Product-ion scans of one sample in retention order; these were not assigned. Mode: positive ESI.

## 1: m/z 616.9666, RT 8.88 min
608.918 100
613.434 94
611.969 61
115.110 57
173.152 57
613.924 54
612.480 51
609.444 49
365.142 43
613.978 41
560.160 40
597.953 36
227.200 33
272.199 33
347.227 33
463.382 33
578.493 33
585.521 33
174.155 31
249.047 31
251.163 31
280.185 31

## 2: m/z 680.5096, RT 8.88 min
663.456 100
383.141 48
439.203 35
664.460 34
327.078 33
440.209 20
495.268 17
607.387 12
365.138 10
384.146 9
251.045 9
496.270 9
328.085 8
665.457 6
608.406 5
298.739 5
147.116 4
385.144 4

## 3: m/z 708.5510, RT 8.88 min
439.205 100
663.454 98
383.140 88
664.458 46
495.266 44
327.080 32
365.139 27
440.206 25
384.145 22
496.269 19
607.387 10
328.082 9
608.392 9
307.114 8
551.335 8
385.146 7
665.468 7
147.115 6
441.210 6
552.334 6
251.049 6
363.169 6

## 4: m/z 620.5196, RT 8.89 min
617.437 100
617.936 52
616.934 33
612.478 28
173.154 26
618.438 26
611.973 23
117.090 20
231.191 17
175.135 12
328.262 11
618.909 10
115.110 10
608.919 10
337.103 9
600.437 9
610.432 8
270.224 8
612.970 8
597.957 8
609.416 8
174.164 7

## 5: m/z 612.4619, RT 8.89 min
609.450 100
608.947 68
609.950 57
610.451 25
173.154 10
600.932 9
610.953 7
600.434 7
601.433 7
243.176 5
115.112 5
272.199 5
214.155 4

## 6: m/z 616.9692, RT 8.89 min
613.429 100
611.968 75
117.090 41
612.480 41
609.412 38
608.919 36
609.928 34
173.153 32
289.233 31
608.426 31
612.973 29
231.197 28
613.926 25
614.475 25
283.258 24
468.358 23
251.158 22
291.218 22
337.234 22
247.045 21
269.720 21
280.185 21

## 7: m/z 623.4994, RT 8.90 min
620.484 100
620.989 80
621.489 56
173.154 23
621.993 21
619.913 15
620.911 14
175.132 14
612.479 13
233.172 11
611.969 10
117.087 9
612.979 9
231.199 8
613.015 8
600.944 7
620.416 7
115.113 7
289.240 7
598.449 7
598.966 7
621.438 6

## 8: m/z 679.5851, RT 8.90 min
663.456 100
664.457 57
383.141 46
327.078 36
439.204 33
365.137 28
495.265 26
337.103 16
440.206 16
251.047 12
665.464 11
496.275 11
607.387 10
666.469 7
384.144 7
269.718 6
338.107 6
363.174 6
203.166 5
115.110 5
408.806 5
117.092 5

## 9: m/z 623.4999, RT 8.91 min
620.484 100
620.985 88
621.488 52
621.988 27
612.473 16
117.090 12
620.422 11
619.910 10
620.916 9
597.960 9
173.153 8
611.968 7
612.974 7
231.198 6
619.774 6
318.991 5
423.328 5
621.408 5
619.136 5
308.253 4
621.058 4

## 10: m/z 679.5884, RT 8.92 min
663.453 100
383.140 60
439.200 52
365.139 44
664.458 39
327.079 37
495.266 27
607.385 25
440.203 22
384.144 14
337.105 14
496.269 13
611.920 12
677.607 11
676.622 10
243.174 10
534.404 9
251.047 9
214.138 8
328.279 8
241.206 8
133.098 7

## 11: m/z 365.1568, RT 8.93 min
164.079 100
223.888 91
243.104 86
247.124 86
129.987 82
363.221 82

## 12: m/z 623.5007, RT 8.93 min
620.485 100
620.984 72
621.488 29
621.990 29
621.741 12
619.787 10
619.915 10
598.951 10
232.198 10
612.463 10
598.462 9
621.436 9
113.137 8
601.421 8
133.087 8
506.476 8
575.356 8
620.789 8
214.156 7
619.448 7
612.609 7
283.736 7

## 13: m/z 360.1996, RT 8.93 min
163.076 100
105.034 42
164.079 13
190.910 7
358.315 7
106.036 6
331.099 6
107.966 6
189.991 6
226.952 5
277.933 5
291.189 5

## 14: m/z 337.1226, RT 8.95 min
107.965 100
151.096 65
297.037 55
154.095 53
161.098 53
277.178 48

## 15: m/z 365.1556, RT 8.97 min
243.101 100
315.863 60
168.001 55
207.001 52
107.968 50
184.885 47
321.250 47
326.089 47

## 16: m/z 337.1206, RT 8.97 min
271.130 100
111.114 88
277.870 84
288.090 80

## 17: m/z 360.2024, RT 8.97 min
163.076 100
164.080 19
105.033 18
139.918 8
162.968 7
162.910 6
326.193 6
107.969 5
158.964 5

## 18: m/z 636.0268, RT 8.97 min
626.974 100
627.986 53
184.885 49
199.133 45
283.266 41
486.349 37
629.447 34
214.156 33
220.168 33
209.077 30
321.250 30
115.109 29
233.181 29
261.115 29
261.225 29
301.211 29
330.235 29
270.221 28
298.739 28
413.255 28
632.468 28
137.098 26

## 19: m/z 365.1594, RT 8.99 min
165.107 100
164.150 95
350.304 95
107.966 90
184.879 90
235.021 90
252.882 90
265.143 90

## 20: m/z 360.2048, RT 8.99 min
163.075 100
105.033 43
164.080 23
199.954 7
106.035 6
249.989 6
358.230 5
107.966 4

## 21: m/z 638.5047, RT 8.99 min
635.490 100
635.988 87
627.479 28
636.494 24
636.991 21
173.154 13
629.959 13
627.983 12
626.976 11
629.449 10
233.177 9
630.453 9
181.154 8
145.125 8
214.164 7
487.324 7
115.112 7
269.726 7
349.279 7
354.858 7
298.743 7
97.103 6

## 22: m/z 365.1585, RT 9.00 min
243.101 100
164.079 77
163.072 56
296.862 54
363.214 54
363.085 51
168.110 49

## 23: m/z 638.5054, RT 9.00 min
635.991 100
635.488 88
636.494 43
627.476 26
626.976 26
636.995 24
629.455 13
117.093 11
629.954 9
269.717 9
231.194 7
115.111 6
627.981 6
173.154 6
233.171 6
272.200 6
175.131 6
369.262 5
636.817 5
347.281 5
243.178 5
270.219 5

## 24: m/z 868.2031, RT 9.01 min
173.152 100
231.197 75
115.112 70
159.138 56
438.340 52
849.562 45
117.090 42
185.134 41
145.962 39
314.212 39
123.938 37
258.200 37
116.114 36
214.156 36
224.174 36
859.674 34
866.479 34
173.014 33
797.060 33
865.602 33
99.081 31
139.054 31

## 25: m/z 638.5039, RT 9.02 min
635.489 100
635.991 80
636.491 63
173.153 17
626.976 16
627.476 13
636.998 11
627.976 10
629.452 10
231.195 6
269.721 6
628.480 6
115.111 5
298.741 5
117.091 4
175.133 4
289.238 4
327.760 4

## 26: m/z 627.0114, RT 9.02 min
231.196 100
173.154 73
298.743 66
115.111 58
328.264 52
233.177 48
215.166 45
117.091 44
299.247 42
327.765 38
624.792 38
625.131 35
175.134 31
212.181 31
624.485 30
269.717 27
159.139 26
265.189 26
356.788 26
625.449 26
282.280 25
291.226 25

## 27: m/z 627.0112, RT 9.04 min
173.154 100
231.195 63
298.740 49
233.174 41
115.111 38
327.760 35
117.089 34
289.236 32
625.128 31
269.718 30
174.159 29
214.154 26
175.133 22
243.179 21
241.201 21
270.227 21
291.218 19
347.277 19
385.802 17
299.242 17
356.785 16
107.966 15

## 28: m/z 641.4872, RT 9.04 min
638.470 100
637.968 79
638.969 51
639.471 23
629.456 8
629.952 6
639.976 6
173.154 5
272.196 5
214.156 5
630.461 5
301.217 4
115.112 4

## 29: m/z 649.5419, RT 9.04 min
337.104 100
646.457 89
647.452 71
645.955 47
173.156 40
646.963 38
647.937 37
365.155 27
282.256 26
281.267 25
642.438 24
299.233 23
582.392 23
107.964 22
435.809 22
620.363 22
640.970 22
646.572 22
199.167 21
261.215 21
399.187 21
522.648 21

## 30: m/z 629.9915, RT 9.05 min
627.478 100
626.974 90
173.154 87
231.196 52
627.981 45
269.720 44
115.112 38
243.175 34
117.091 31
298.739 27
628.476 26
301.218 23
289.238 20
174.157 18
233.178 18
299.240 16
405.321 16
327.763 15
175.133 15
214.154 15
272.200 13
234.179 12

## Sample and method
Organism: Homo sapiens
MS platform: maXis
Material: skin swab
Title: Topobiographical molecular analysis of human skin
